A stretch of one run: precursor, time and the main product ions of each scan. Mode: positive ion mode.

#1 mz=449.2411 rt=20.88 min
[337.1615, 3]|[393.1742, 100]|[394.1675, 7]|[403.1853, 11]|[413.3072, 10]|[431.3188, 12]|[432.2562, 3]

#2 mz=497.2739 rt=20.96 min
[184.0172, 11]|[185.0027, 2]|[233.1927, 2]|[288.2341, 2]|[303.2190, 4]|[371.2705, 3]|[385.2012, 2]|[441.2322, 100]|[442.1806, 4]|[451.3911, 3]|[461.1396, 5]|[478.3541, 12]|[479.3488, 56]|[480.3785, 50]|[481.0142, 2]

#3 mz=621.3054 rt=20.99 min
[565.2386, 53]|[566.2469, 15]|[603.3875, 2]|[621.3025, 100]

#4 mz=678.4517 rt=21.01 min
[177.0254, 100]|[184.0179, 16]|[221.0769, 2]|[291.1866, 5]|[335.2251, 3]|[618.4968, 3]|[660.3832, 3]|[661.4504, 26]

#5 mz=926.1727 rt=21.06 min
[339.9825, 8]|[552.1388, 100]|[570.1126, 10]|[665.5321, 3]|[666.5213, 3]|[909.0405, 11]

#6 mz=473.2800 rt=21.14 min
[151.0953, 2]|[163.1056, 3]|[311.1147, 26]|[323.1096, 5]|[389.2035, 100]|[389.8202, 5]|[399.1861, 7]|[417.1931, 23]|[455.2674, 23]

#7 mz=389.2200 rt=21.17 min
[129.0017, 20]|[137.0373, 5]|[196.1065, 4]|[245.1024, 4]|[270.2994, 9]|[286.3101, 4]|[287.0938, 4]|[288.2533, 5]|[298.2405, 23]|[299.3004, 6]|[305.2362, 4]|[314.2355, 8]|[315.1787, 32]|[332.2412, 69]|[333.1692, 100]|[334.1396, 4]|[343.3077, 6]|[353.2679, 7]|[361.2844, 7]|[370.3778, 12]|[371.2355, 44]|[372.1372, 6]

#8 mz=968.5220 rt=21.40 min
[289.1069, 8]|[392.2468, 6]|[419.2161, 7]|[493.2990, 4]|[569.2987, 8]|[573.3579, 22]|[703.4020, 100]|[704.3682, 6]|[759.3376, 5]|[807.8275, 8]|[817.4319, 31]|[835.5054, 5]|[853.3936, 5]|[857.4584, 46]|[881.5164, 3]|[895.5579, 3]|[906.4623, 4]|[909.5574, 6]|[930.8955, 5]|[933.6979, 9]|[950.5227, 30]|[951.4905, 60]

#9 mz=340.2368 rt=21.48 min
[164.1089, 10]|[177.1359, 18]|[284.1511, 100]|[284.7664, 6]|[325.1924, 4]

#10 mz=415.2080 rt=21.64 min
[91.0798, 3]|[119.0568, 100]|[126.9765, 7]|[133.0219, 6]|[247.0519, 3]|[270.2425, 9]|[271.2349, 3]|[277.0777, 8]|[279.0820, 4]|[288.2689, 2]|[295.0892, 27]|[298.2637, 2]|[359.1659, 6]|[397.2566, 9]

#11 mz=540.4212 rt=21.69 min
[115.0571, 4]|[137.0146, 2]|[167.0484, 12]|[195.0696, 22]|[225.0330, 8]|[237.1639, 4]|[253.1861, 3]|[256.2437, 3]|[270.2327, 12]|[281.1062, 98]|[282.0565, 5]|[286.2541, 5]|[288.3035, 4]|[304.2579, 13]|[358.1918, 40]|[484.2928, 3]|[492.4979, 3]|[496.3788, 4]|[504.3353, 2]|[522.3509, 39]|[523.3657, 26]|[540.4161, 100]

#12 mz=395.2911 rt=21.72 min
[221.0642, 2]|[225.2498, 1]|[227.1051, 4]|[241.1144, 5]|[269.1536, 2]|[283.1226, 10]|[295.2450, 1]|[297.1629, 8]|[321.3038, 2]|[325.2992, 2]|[335.3238, 2]|[339.1975, 40]|[349.2202, 3]|[351.2845, 2]|[352.2980, 1]|[353.2434, 17]|[359.2667, 3]|[363.2801, 2]|[367.2641, 10]|[377.2762, 25]|[378.3243, 2]|[395.2943, 100]

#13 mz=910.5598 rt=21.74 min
[282.9799, 19]|[509.1752, 48]|[628.4987, 7]|[649.5777, 22]|[650.5091, 100]|[651.3036, 5]|[652.3470, 4]|[707.3571, 3]|[725.4013, 26]|[763.4426, 15]|[780.7994, 4]|[781.5189, 61]|[819.5746, 19]|[823.5018, 3]|[825.7678, 5]|[836.8000, 5]|[837.5002, 42]|[854.4824, 4]|[874.6089, 3]|[875.5743, 21]|[892.6595, 20]|[893.5865, 8]

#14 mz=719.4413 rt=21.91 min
[183.9971, 2]|[366.1975, 3]|[368.1349, 3]|[460.1324, 2]|[478.1313, 5]|[488.2300, 19]|[516.2218, 12]|[534.2123, 18]|[544.2816, 100]|[544.8820, 5]|[572.2663, 2]|[590.1914, 5]|[600.3608, 21]|[638.3986, 3]|[656.4307, 9]

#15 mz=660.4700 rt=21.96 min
[184.0125, 13]|[473.2798, 2]|[474.2592, 8]|[475.2419, 12]|[512.3467, 4]|[513.3028, 11]|[529.3366, 9]|[530.3242, 47]|[531.3287, 100]|[537.2084, 10]|[569.4492, 5]|[585.7222, 2]|[586.5344, 11]|[587.3505, 29]|[614.4910, 4]|[625.4682, 9]|[630.3776, 8]|[631.3974, 3]|[642.5139, 14]|[643.4171, 15]|[651.5996, 3]

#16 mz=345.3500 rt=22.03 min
[270.2634, 12]|[271.2549, 5]|[288.2767, 100]|[289.2598, 42]

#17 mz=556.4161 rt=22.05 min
[196.9892, 3]|[241.0251, 4]|[270.2327, 40]|[297.1086, 100]|[304.2505, 4]|[374.1734, 10]|[415.2221, 4]|[538.3856, 6]|[539.3915, 7]

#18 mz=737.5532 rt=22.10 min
[184.0925, 17]|[263.2585, 39]|[475.3877, 13]|[506.2961, 13]|[551.1990, 11]|[552.4020, 22]|[561.3827, 27]|[562.2900, 68]|[601.4854, 11]|[608.4045, 15]|[618.4276, 29]|[639.5788, 53]|[676.6144, 22]|[677.4429, 59]|[678.4442, 25]|[681.4209, 24]|[695.3811, 15]|[701.4293, 18]|[702.4847, 20]|[719.5015, 100]|[720.5356, 65]|[728.5292, 18]

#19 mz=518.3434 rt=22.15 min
[262.2151, 28]|[264.2632, 5]|[382.2463, 6]|[389.0399, 13]|[399.0698, 11]|[415.4078, 5]|[443.2444, 9]|[445.1791, 35]|[458.3633, 5]|[459.3051, 24]|[461.3623, 13]|[462.2944, 58]|[463.3354, 7]|[472.2791, 24]|[474.3621, 5]|[482.4026, 9]|[483.3658, 21]|[488.5589, 6]|[499.4184, 16]|[500.4094, 100]|[501.2874, 61]|[507.7316, 5]

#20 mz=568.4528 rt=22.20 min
[149.1540, 2]|[167.1499, 2]|[195.0691, 17]|[225.0696, 4]|[270.3140, 1]|[281.1038, 35]|[282.2225, 2]|[298.2790, 1]|[309.1353, 5]|[310.1569, 2]|[340.1592, 1]|[358.1932, 47]|[359.3000, 1]|[386.2956, 2]|[481.3569, 1]|[512.3513, 1]|[520.5397, 3]|[524.4835, 3]|[532.3918, 1]|[550.4215, 15]|[551.4180, 8]|[568.4473, 100]

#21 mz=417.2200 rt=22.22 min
[121.0372, 3]|[129.0292, 22]|[233.1477, 2]|[297.0872, 7]|[305.0336, 3]|[311.1038, 8]|[323.1096, 4]|[343.1277, 3]|[347.1275, 7]|[361.1245, 100]|[361.7672, 4]|[375.1526, 6]|[389.1963, 79]|[389.8366, 3]|[399.2281, 22]|[417.2146, 8]

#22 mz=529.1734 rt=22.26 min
[155.0595, 6]|[270.2718, 4]|[304.2675, 2]|[315.1791, 3]|[329.2610, 4]|[332.3132, 7]|[339.9850, 9]|[387.2724, 6]|[388.3199, 3]|[399.2582, 2]|[403.1463, 3]|[409.3158, 2]|[437.3007, 2]|[455.3075, 19]|[456.3694, 5]|[472.4231, 4]|[473.2922, 72]|[485.4330, 2]|[493.4094, 2]|[510.4417, 9]|[511.5393, 37]|[512.1747, 100]

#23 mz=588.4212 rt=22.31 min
[132.0464, 18]|[270.2985, 42]|[411.2813, 6]|[425.2896, 11]|[441.4253, 8]|[443.3323, 8]|[447.4494, 13]|[459.2535, 54]|[473.4465, 7]|[515.3291, 13]|[528.4100, 13]|[531.3436, 7]|[532.2816, 41]|[533.2386, 8]|[545.3101, 11]|[552.3149, 7]|[553.3359, 32]|[560.4493, 8]|[570.3569, 89]|[571.2878, 100]|[572.0596, 9]|[579.6339, 20]

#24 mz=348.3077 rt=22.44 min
[91.8965, 48]|[94.0020, 48]|[151.8468, 52]|[222.1188, 57]|[272.1279, 47]|[348.3120, 100]

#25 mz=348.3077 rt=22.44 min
[89.1241, 13]|[133.0940, 16]|[151.1053, 64]|[152.0502, 36]|[213.1751, 13]|[221.1085, 10]|[222.2010, 12]|[259.1911, 14]|[260.1814, 38]|[261.2826, 12]|[277.1738, 36]|[278.1775, 98]|[285.2377, 11]|[286.3500, 17]|[291.1027, 20]|[292.1426, 56]|[293.1012, 18]|[302.2672, 10]|[312.3157, 22]|[313.2582, 15]|[330.2041, 100]|[331.2427, 68]

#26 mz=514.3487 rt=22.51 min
[227.0921, 3]|[270.2238, 8]|[271.3147, 4]|[288.3588, 5]|[385.2677, 5]|[399.4138, 2]|[441.2398, 100]|[443.4428, 3]|[444.3429, 3]|[458.2469, 6]|[459.2420, 3]|[469.2988, 2]|[479.4070, 3]|[495.4815, 2]|[496.4987, 12]|[497.3325, 45]

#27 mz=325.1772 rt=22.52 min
[123.0949, 3]|[135.0375, 20]|[163.1912, 4]|[173.0927, 5]|[213.0779, 5]|[227.1673, 4]|[241.1134, 6]|[243.2053, 4]|[255.1386, 7]|[265.1404, 3]|[269.1165, 56]|[281.2608, 4]|[283.1451, 9]|[289.3030, 11]|[293.2288, 4]|[295.3193, 4]|[297.1783, 45]|[306.3257, 5]|[307.2039, 59]|[308.2347, 9]|[311.1874, 5]|[325.1727, 100]

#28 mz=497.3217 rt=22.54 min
[184.0164, 6]|[270.2350, 2]|[288.2253, 2]|[303.1313, 3]|[367.2683, 6]|[371.1407, 2]|[381.1780, 7]|[385.1560, 3]|[395.2337, 4]|[397.2533, 2]|[423.2849, 4]|[441.1778, 100]|[442.3080, 10]|[451.3199, 9]|[453.3167, 3]|[459.2828, 2]|[461.1536, 8]|[469.3544, 3]|[478.3700, 4]|[479.3105, 59]|[480.2934, 11]

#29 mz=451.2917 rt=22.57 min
[351.2094, 9]|[381.2222, 16]|[395.2282, 4]|[415.3267, 100]|[421.2817, 4]|[433.3142, 7]|[434.3506, 3]

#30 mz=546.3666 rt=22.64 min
[177.0237, 9]|[227.1600, 3]|[249.0372, 20]|[278.0620, 2]|[316.3827, 2]|[403.1349, 5]|[459.3046, 2]|[487.2813, 10]|[490.3297, 6]|[510.5853, 3]|[511.4716, 8]|[518.3365, 4]|[528.4700, 29]|[529.3915, 100]

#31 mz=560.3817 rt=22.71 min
[235.1393, 6]|[243.0384, 7]|[291.3216, 7]|[343.1816, 14]|[417.3162, 15]|[419.3596, 10]|[445.1402, 9]|[446.4132, 7]|[469.3223, 5]|[487.3693, 8]|[489.4128, 8]|[490.4691, 12]|[501.3280, 6]|[504.1588, 17]|[514.2423, 5]|[516.3677, 5]|[524.4238, 5]|[525.3691, 9]|[532.3993, 7]|[542.3683, 60]|[543.3458, 100]|[551.1750, 5]

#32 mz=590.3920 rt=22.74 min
[132.0641, 32]|[133.0359, 2]|[177.0282, 34]|[380.2694, 2]|[392.3202, 3]|[447.2346, 7]|[449.2104, 6]|[514.3716, 3]|[530.4502, 3]|[534.3333, 5]|[555.3526, 5]|[560.3414, 4]|[572.3853, 15]|[573.4075, 100]|[581.3049, 2]

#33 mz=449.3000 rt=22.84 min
[133.0891, 4]|[239.1056, 12]|[245.1230, 4]|[299.2947, 4]|[337.1544, 10]|[343.2498, 4]|[351.1643, 3]|[365.2098, 6]|[375.1978, 5]|[379.1509, 5]|[391.1859, 4]|[392.2243, 6]|[393.2016, 100]|[394.3077, 5]|[407.2333, 10]|[413.2926, 12]|[419.2815, 8]|[421.2809, 24]|[430.3558, 3]|[431.3033, 29]|[432.2882, 18]|[434.3077, 4]

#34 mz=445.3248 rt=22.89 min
[288.2630, 4]|[345.2109, 100]|[346.2402, 4]|[389.2198, 27]|[415.2860, 12]|[427.2816, 25]|[428.3611, 3]|[429.0984, 6]|[445.3244, 49]

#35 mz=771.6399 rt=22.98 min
[183.9817, 37]|[185.0567, 7]|[337.2968, 6]|[408.3213, 9]|[433.2477, 27]|[459.2968, 37]|[564.6681, 7]|[577.6178, 7]|[586.5964, 12]|[599.5964, 15]|[617.5828, 7]|[630.5737, 21]|[642.2027, 7]|[671.5601, 9]|[673.5071, 22]|[674.5073, 12]|[728.5715, 10]|[729.5577, 12]|[735.4908, 8]|[736.5195, 10]|[753.4540, 71]|[754.5741, 100]

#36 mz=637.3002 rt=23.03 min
[502.8861, 3]|[525.1732, 2]|[581.2426, 100]|[582.2491, 14]|[607.2007, 3]|[619.4452, 2]|[629.0555, 22]

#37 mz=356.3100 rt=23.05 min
[90.0500, 12]|[95.0656, 6]|[97.0821, 5]|[123.0635, 5]|[131.9945, 13]|[164.0679, 6]|[177.0491, 6]|[180.0725, 57]|[192.0688, 31]|[193.0957, 6]|[249.2281, 12]|[268.0183, 5]|[284.2668, 8]|[299.1636, 5]|[300.1440, 88]|[310.2276, 100]|[310.8893, 5]|[312.2938, 7]|[326.2577, 8]|[328.2352, 38]|[338.2765, 83]|[339.2177, 5]

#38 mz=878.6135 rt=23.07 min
[184.0107, 3]|[283.0477, 14]|[286.9320, 8]|[530.5758, 4]|[536.4443, 19]|[554.4816, 3]|[592.0408, 3]|[594.4041, 6]|[597.5566, 9]|[603.5964, 3]|[618.4464, 4]|[619.4739, 86]|[637.5728, 4]|[693.4839, 12]|[737.6477, 5]|[791.4820, 12]|[819.6453, 7]|[832.3629, 3]|[842.6367, 6]|[843.4374, 4]|[860.5895, 100]|[861.5535, 16]

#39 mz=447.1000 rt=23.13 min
[321.1514, 3]|[345.2054, 4]|[346.2261, 12]|[347.2248, 2]|[363.2404, 2]|[390.2267, 3]|[391.2431, 100]|[416.3148, 2]|[428.3097, 3]|[429.2582, 10]|[431.0762, 3]

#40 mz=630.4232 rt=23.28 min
[155.0197, 6]|[172.0477, 33]|[341.2618, 3]|[342.2691, 3]|[347.1167, 9]|[403.1933, 49]|[459.2309, 100]|[459.8322, 6]|[557.2964, 4]|[574.3474, 9]|[612.4205, 4]|[613.3853, 39]|[630.4284, 4]

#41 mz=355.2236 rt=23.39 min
[239.1932, 4]|[247.2836, 4]|[248.2105, 4]|[264.3051, 6]|[265.2289, 11]|[266.9885, 25]|[269.1949, 4]|[271.2327, 4]|[281.1013, 5]|[282.2361, 5]|[283.2484, 6]|[285.0837, 5]|[298.2421, 3]|[299.1396, 100]|[308.2366, 3]|[309.2983, 6]|[311.3146, 5]|[313.2036, 3]|[319.2403, 4]|[327.2144, 15]|[337.2287, 26]|[338.2686, 4]

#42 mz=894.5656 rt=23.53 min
[505.3657, 2]|[527.3116, 3]|[543.3051, 6]|[597.2025, 8]|[634.6517, 2]|[635.4042, 4]|[653.2537, 44]|[691.3602, 12]|[709.3066, 100]|[709.9762, 5]|[747.4389, 26]|[765.3249, 97]|[766.0443, 3]|[803.4855, 9]|[821.3117, 9]|[859.5386, 6]|[876.5532, 5]

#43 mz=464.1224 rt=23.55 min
[177.0309, 24]|[310.2832, 2]|[407.1858, 32]|[408.1637, 100]|[408.7788, 4]|[428.3686, 3]|[445.3507, 10]|[446.2956, 23]|[447.2735, 4]

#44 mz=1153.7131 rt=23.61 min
[520.6957, 24]|[611.9556, 24]|[682.5934, 15]|[743.3806, 18]|[805.8386, 16]|[810.6325, 14]|[844.7787, 31]|[862.7230, 20]|[878.5829, 20]|[888.4299, 47]|[970.5571, 14]|[986.6929, 16]|[1038.6545, 36]|[1070.0061, 14]|[1083.5044, 14]|[1093.9717, 17]|[1100.9607, 19]|[1107.5604, 16]|[1118.5696, 27]|[1135.6063, 100]|[1136.5642, 54]|[1153.7300, 56]

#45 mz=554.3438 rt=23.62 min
[169.0324, 2]|[183.1183, 2]|[211.0233, 4]|[267.1372, 3]|[270.2448, 12]|[288.3207, 2]|[295.1535, 32]|[304.2639, 7]|[344.1810, 13]|[372.2346, 6]|[413.2650, 5]|[498.3154, 8]|[508.4247, 3]|[510.4203, 2]|[536.4603, 21]|[537.3427, 100]

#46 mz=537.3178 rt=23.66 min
[191.0653, 26]|[209.0787, 12]|[269.0687, 100]|[270.1251, 20]|[277.2200, 10]|[281.1367, 4]|[282.0707, 7]|[289.1459, 17]|[341.2502, 5]|[439.2576, 15]|[455.2733, 6]|[463.1039, 5]|[481.2592, 12]|[501.3776, 9]|[504.0941, 12]|[506.5555, 6]|[507.5495, 5]|[518.5643, 44]|[519.5323, 64]|[520.2906, 68]|[521.0579, 10]|[528.5316, 6]

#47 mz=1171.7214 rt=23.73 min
[303.2678, 7]|[371.3781, 5]|[538.5278, 10]|[556.5942, 100]|[634.3419, 6]|[700.3860, 5]|[718.5034, 48]|[780.5434, 7]|[788.5313, 7]|[836.6668, 7]|[861.5363, 6]|[880.7154, 16]|[945.3523, 5]|[1009.3054, 5]|[1028.8297, 6]|[1034.6506, 6]|[1055.6951, 11]|[1065.7473, 9]|[1109.1005, 8]|[1136.3958, 5]|[1153.7830, 55]|[1154.8815, 13]

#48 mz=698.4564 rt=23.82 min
[184.0358, 3]|[284.2012, 2]|[485.4053, 2]|[518.4854, 25]|[520.5583, 3]|[536.4957, 14]|[569.2138, 10]|[600.5014, 6]|[607.3698, 10]|[624.3152, 3]|[625.3430, 100]|[626.0039, 4]|[638.5178, 4]|[642.5598, 2]|[663.4410, 14]|[668.4803, 3]|[680.4214, 17]|[681.3937, 61]|[682.1866, 2]

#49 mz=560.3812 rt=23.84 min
[177.0085, 8]|[234.9874, 5]|[270.2399, 5]|[315.1566, 6]|[364.2723, 7]|[396.3250, 5]|[417.2443, 7]|[419.3602, 15]|[445.3701, 5]|[448.3242, 4]|[473.3390, 6]|[487.2562, 12]|[490.5932, 4]|[491.3895, 4]|[504.2764, 32]|[514.4348, 5]|[516.3468, 8]|[524.4230, 8]|[525.4044, 17]|[542.3793, 77]|[543.3665, 100]|[551.6677, 7]

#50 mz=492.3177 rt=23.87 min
[320.3345, 4]|[338.3170, 31]|[436.2450, 8]|[449.2680, 3]|[474.3310, 100]|[475.2903, 20]

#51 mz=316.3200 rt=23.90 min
[106.0486, 5]|[260.1528, 2]|[270.2119, 20]|[296.2756, 8]|[297.2625, 37]|[298.2799, 100]|[299.1702, 4]

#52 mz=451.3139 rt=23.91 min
[233.1602, 1]|[295.3284, 1]|[296.2857, 1]|[338.2296, 1]|[339.2289, 1]|[351.1862, 14]|[352.2085, 1]|[369.1970, 2]|[381.2058, 8]|[382.1426, 1]|[394.2603, 3]|[395.2397, 7]|[413.2949, 2]|[414.3454, 1]|[415.3186, 22]|[416.3416, 1]|[421.3240, 2]|[423.3411, 1]|[432.3655, 1]|[433.3331, 7]|[434.3109, 1]|[451.3187, 100]

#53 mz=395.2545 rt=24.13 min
[95.0607, 3]|[109.0869, 8]|[111.1495, 5]|[123.0679, 6]|[125.0986, 3]|[137.0644, 7]|[151.1147, 10]|[165.1299, 6]|[177.1617, 4]|[179.1263, 3]|[191.1646, 3]|[193.1515, 7]|[221.1027, 3]|[233.1506, 4]|[235.2610, 3]|[283.1961, 3]|[339.1971, 29]|[359.3476, 10]|[367.2686, 4]|[377.2755, 29]|[378.2881, 3]|[395.2596, 100]

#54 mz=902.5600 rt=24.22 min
[184.0237, 7]|[297.1191, 6]|[357.2260, 5]|[457.3794, 4]|[471.1963, 8]|[508.4057, 4]|[510.3643, 5]|[571.6400, 5]|[603.7251, 4]|[624.5651, 4]|[642.5673, 7]|[717.6267, 6]|[761.6423, 5]|[817.6147, 4]|[828.7668, 4]|[842.4635, 4]|[846.6578, 6]|[856.8671, 5]|[866.6577, 22]|[867.8076, 6]|[884.5768, 100]|[885.6641, 26]

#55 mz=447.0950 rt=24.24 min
[186.1013, 6]|[207.0551, 6]|[289.1908, 8]|[297.1861, 11]|[305.2657, 10]|[356.2820, 5]|[363.1700, 10]|[372.2189, 5]|[373.2256, 8]|[374.2055, 6]|[376.9399, 6]|[386.4038, 5]|[387.2193, 6]|[389.3350, 5]|[390.1931, 31]|[391.1972, 69]|[401.2766, 8]|[411.2948, 7]|[428.3785, 23]|[429.2404, 100]|[430.1465, 20]|[431.0503, 43]

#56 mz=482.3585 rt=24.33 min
[104.0701, 2]|[259.1133, 7]|[270.2589, 2]|[341.2757, 3]|[409.2267, 11]|[426.2339, 7]|[464.2853, 28]|[465.3032, 100]

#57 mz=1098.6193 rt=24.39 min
[265.1939, 2]|[289.1177, 14]|[327.1793, 2]|[493.2220, 3]|[549.2881, 34]|[573.3204, 11]|[609.3452, 2]|[741.3627, 4]|[777.3864, 4]|[793.4285, 7]|[833.4466, 100]|[857.4425, 34]|[909.4508, 8]|[965.5354, 4]|[983.5267, 10]|[1081.5868, 9]

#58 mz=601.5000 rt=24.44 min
[203.1217, 4]|[204.1322, 3]|[269.1889, 6]|[270.1877, 8]|[271.2026, 4]|[313.2497, 62]|[314.2461, 100]|[315.2267, 51]|[315.8820, 3]|[344.2371, 3]|[368.2419, 2]|[545.4208, 3]|[583.4547, 3]|[601.5018, 7]

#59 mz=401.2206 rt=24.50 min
[289.1239, 2]|[345.1517, 100]|[382.3043, 2]|[383.2935, 6]

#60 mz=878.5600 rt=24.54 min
[184.0836, 19]|[287.0108, 9]|[510.4581, 42]|[568.4658, 5]|[594.3790, 23]|[599.6125, 6]|[621.5681, 8]|[623.4226, 5]|[640.4510, 8]|[679.6057, 5]|[693.5431, 7]|[712.4539, 13]|[737.4784, 6]|[748.6619, 8]|[749.4373, 6]|[819.2229, 11]|[822.5803, 8]|[842.5515, 16]|[843.5342, 6]|[860.5795, 100]|[861.5479, 20]|[862.8290, 6]

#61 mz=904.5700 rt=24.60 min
[184.0429, 5]|[286.9388, 75]|[287.9569, 14]|[536.4612, 6]|[566.4073, 5]|[620.3572, 7]|[621.3057, 6]|[644.0831, 6]|[646.5329, 5]|[648.5206, 6]|[674.5510, 5]|[683.6096, 4]|[750.6829, 5]|[816.4744, 5]|[843.6966, 6]|[844.6986, 13]|[848.5743, 14]|[868.6230, 16]|[869.5963, 5]|[875.6167, 8]|[886.6111, 100]|[887.6832, 23]

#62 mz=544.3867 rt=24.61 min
[184.0322, 14]|[270.2824, 12]|[288.2555, 10]|[316.3590, 11]|[332.3912, 9]|[355.3638, 10]|[383.2173, 16]|[401.1749, 13]|[414.4027, 7]|[446.2945, 6]|[457.3398, 17]|[485.3774, 7]|[487.3281, 21]|[488.3029, 80]|[497.3553, 10]|[498.4422, 11]|[500.4323, 7]|[508.3571, 16]|[509.4193, 28]|[525.6296, 25]|[526.4156, 100]|[527.3721, 48]

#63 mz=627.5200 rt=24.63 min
[171.0670, 3]|[173.0558, 3]|[185.0686, 3]|[199.1128, 3]|[201.1027, 3]|[203.1320, 6]|[204.1465, 3]|[239.1667, 3]|[269.1811, 9]|[270.1912, 7]|[271.1973, 3]|[313.2343, 4]|[314.2273, 5]|[339.2713, 61]|[340.2621, 95]|[341.2678, 100]|[343.2252, 3]|[344.2373, 2]|[369.3370, 3]|[370.2596, 5]|[609.4254, 3]|[627.5145, 11]

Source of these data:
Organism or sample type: Homo sapiens
Instrument: LTQ Orbitrap Velos
Preparation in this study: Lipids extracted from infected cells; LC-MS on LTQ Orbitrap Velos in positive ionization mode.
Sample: dose: MOI 5; time: 36 h post-infection; method: lipidomics, positive ionization, LTQ Orbitrap Velos; treatment: mock infection; material: cells; strain: 2B4
Project: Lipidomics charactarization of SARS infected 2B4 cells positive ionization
